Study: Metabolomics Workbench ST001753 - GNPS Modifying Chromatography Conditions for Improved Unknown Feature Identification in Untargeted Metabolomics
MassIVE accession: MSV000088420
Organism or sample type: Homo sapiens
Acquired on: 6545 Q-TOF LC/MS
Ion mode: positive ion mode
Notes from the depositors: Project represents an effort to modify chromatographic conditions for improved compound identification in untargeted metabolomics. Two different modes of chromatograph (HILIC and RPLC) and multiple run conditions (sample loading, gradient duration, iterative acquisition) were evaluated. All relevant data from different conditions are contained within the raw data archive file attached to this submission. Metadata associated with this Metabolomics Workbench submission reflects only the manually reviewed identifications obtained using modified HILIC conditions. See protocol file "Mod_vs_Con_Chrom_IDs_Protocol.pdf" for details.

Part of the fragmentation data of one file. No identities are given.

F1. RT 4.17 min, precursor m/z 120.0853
mz_values = [103.0422, 77.0271, 91.0418, 93.0571, 42.0246, 51.0128, 102.0333];
intensity_values = [100, 61, 24, 9, 3, 2, 2];

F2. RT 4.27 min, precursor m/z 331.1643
mz_values = [120.0668, 166.0709, 131.0351, 225.0416, 181.0492, 207.0253, 269.0326, 149.0432, 121.0674];
intensity_values = [100, 41, 5, 4, 4, 4, 3, 2, 2];

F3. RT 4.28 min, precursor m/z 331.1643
mz_values = [120.0669, 166.0703, 181.0483, 163.0399, 186.0025, 167.0716, 56.9534, 139.0028, 195.0275, 225.0386];
intensity_values = [100, 49, 5, 4, 3, 3, 3, 3, 3, 2];

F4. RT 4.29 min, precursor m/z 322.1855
mz_values = [120.0663, 175.1029, 204.0172, 70.0534, 60.0441, 190.0828, 305.1447, 116.0565, 158.0766, 225.0674];
intensity_values = [100, 95, 91, 87, 49, 39, 28, 26, 24, 22];

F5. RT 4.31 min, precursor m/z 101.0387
mz_values = [75.0110, 72.9249, 51.0119, 76.0177, 55.0449, 55.9239, 63.0115, 56.0401, 74.0008, 77.0240];
intensity_values = [100, 99, 40, 31, 15, 14, 13, 12, 9, 8];

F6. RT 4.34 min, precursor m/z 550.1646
mz_values = [385.0695, 367.0610, 222.0054, 386.0746, 166.0702, 219.9870, 210.0333, 280.0758, 339.0655, 174.9912];
intensity_values = [100, 12, 11, 10, 9, 6, 6, 5, 4, 4];

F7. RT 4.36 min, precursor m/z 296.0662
mz_values = [104.0935, 70.0543, 236.9765, 232.0551, 45.0240, 148.0233, 120.0651, 161.0155, 248.0955, 133.0850];
intensity_values = [100, 38, 28, 25, 19, 18, 16, 16, 13, 10];

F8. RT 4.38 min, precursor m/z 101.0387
mz_values = [72.9247, 75.0119, 84.0722, 55.9232, 55.0304, 76.0173, 84.0315, 43.0074, 50.0045, 74.0031];
intensity_values = [100, 53, 17, 12, 12, 11, 10, 10, 10, 10];

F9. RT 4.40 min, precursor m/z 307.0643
mz_values = [175.0079, 169.9376, 171.0013, 290.0233, 209.0718, 107.0705, 85.0728, 126.9568, 142.1151, 57.0231];
intensity_values = [100, 13, 12, 5, 5, 4, 4, 3, 3, 3];

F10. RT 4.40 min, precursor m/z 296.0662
mz_values = [104.0937, 44.0403, 236.9709, 132.0484, 136.0594, 85.0873, 86.0848, 238.0324, 130.0300, 127.0273];
intensity_values = [100, 15, 13, 13, 13, 13, 12, 10, 9, 9];

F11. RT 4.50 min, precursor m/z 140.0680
mz_values = [96.0657, 44.0403, 56.9527, 41.0289, 96.0445, 95.0189, 57.9235, 56.0379, 83.9181, 54.9364];
intensity_values = [100, 92, 90, 90, 76, 73, 56, 55, 55, 36];

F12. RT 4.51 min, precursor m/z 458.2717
mz_values = [244.1246, 215.1214, 227.0959, 70.0539, 210.0322, 359.1868, 269.0893, 121.0377, 132.0880, 245.1257];
intensity_values = [100, 75, 75, 36, 33, 33, 22, 21, 21, 19];

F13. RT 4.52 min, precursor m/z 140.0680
mz_values = [69.0593, 96.0645, 83.9165, 123.0138, 77.0254, 95.0192, 68.0092, 55.0435, 70.0536, 67.0431];
intensity_values = [100, 91, 72, 58, 55, 54, 49, 46, 40, 32];

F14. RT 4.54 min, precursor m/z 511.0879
mz_values = [302.0029, 345.9931, 258.0142, 166.0704, 104.0924, 303.0095, 120.0659, 346.9924, 258.0913, 110.0552];
intensity_values = [100, 65, 29, 23, 15, 12, 11, 10, 9, 8];

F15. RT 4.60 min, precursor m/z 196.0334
mz_values = [56.0382, 85.0715, 108.0679, 57.0590, 146.8963, 65.0282, 91.0398, 98.0812, 154.9851, 72.9230];
intensity_values = [100, 99, 89, 85, 78, 68, 63, 60, 60, 59];

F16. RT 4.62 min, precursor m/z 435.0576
mz_values = [269.9587, 355.0778, 120.0672, 190.0000, 270.9577, 204.0230, 204.0478, 124.0343, 223.0728, 418.1504];
intensity_values = [100, 11, 9, 7, 7, 6, 6, 5, 4, 4];

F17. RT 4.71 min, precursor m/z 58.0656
mz_values = [42.0261, 43.0339, 56.0396, 44.0399, 42.0510];
intensity_values = [100, 77, 13, 6, 2];

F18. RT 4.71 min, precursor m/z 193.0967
mz_values = [96.0336, 98.0481, 56.9549, 41.0296, 162.0406, 80.0378, 67.0437, 135.0538, 104.9467, 118.0477];
intensity_values = [100, 24, 16, 12, 11, 9, 8, 8, 7, 7];

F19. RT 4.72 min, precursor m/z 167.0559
mz_values = [121.0720, 124.0381, 104.0460, 42.0259, 96.0441, 120.0686, 69.0349, 149.0322, 94.0286, 103.0427];
intensity_values = [100, 36, 22, 16, 15, 13, 9, 9, 4, 4];

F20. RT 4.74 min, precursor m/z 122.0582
mz_values = [105.0559, 78.0388, 104.0528, 79.0417, 92.0552, 107.0683, 95.0383, 93.0575, 67.0254, 94.0629];
intensity_values = [100, 51, 38, 37, 30, 25, 18, 17, 16, 14];

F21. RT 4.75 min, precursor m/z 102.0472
mz_values = [76.0272, 56.0456, 63.0197, 58.0620, 77.0354, 50.0121, 51.0186, 74.0115, 57.0494, 54.0296];
intensity_values = [100, 50, 36, 31, 28, 24, 18, 17, 14, 12];

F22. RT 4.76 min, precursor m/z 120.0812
mz_values = [103.0502, 77.0351, 91.0502, 93.0656, 42.0313, 51.0199, 102.0420];
intensity_values = [100, 50, 20, 7, 3, 3, 2];

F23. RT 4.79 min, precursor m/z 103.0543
mz_values = [77.0371, 51.0221, 103.0524];
intensity_values = [100, 15, 14];

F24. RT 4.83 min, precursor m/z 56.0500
mz_values = [56.0496, 41.0267, 52.0181, 41.0509];
intensity_values = [100, 33, 4, 1];

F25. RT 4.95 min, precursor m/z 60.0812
mz_values = [44.0502, 45.0582, 43.0184, 60.0811, 42.0348, 40.9872, 44.0753, 51.6853];
intensity_values = [100, 58, 31, 22, 9, 6, 2, 2];

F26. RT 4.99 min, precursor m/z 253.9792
mz_values = [148.9906, 132.9955, 195.1095, 212.9505, 56.9644, 237.1354, 84.0809, 125.0704, 60.0465, 215.0554];
intensity_values = [100, 39, 15, 11, 8, 7, 6, 5, 4, 4];

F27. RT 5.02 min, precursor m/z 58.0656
mz_values = [42.0342, 43.0425, 58.0649, 56.0497, 41.0399];
intensity_values = [100, 88, 42, 35, 30];

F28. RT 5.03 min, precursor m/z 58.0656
mz_values = [58.0650, 43.0422, 42.0342, 41.0389, 55.9336];
intensity_values = [100, 81, 57, 53, 7];

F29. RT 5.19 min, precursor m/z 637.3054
mz_values = [637.3051, 535.7292, 472.2184, 458.2667, 351.1735, 424.1888, 496.2689, 250.9148, 546.8483, 227.1086];
intensity_values = [100, 34, 25, 23, 22, 20, 19, 17, 16, 15];

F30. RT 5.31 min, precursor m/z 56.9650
mz_values = [56.9655, 42.0348];
intensity_values = [100, 15];
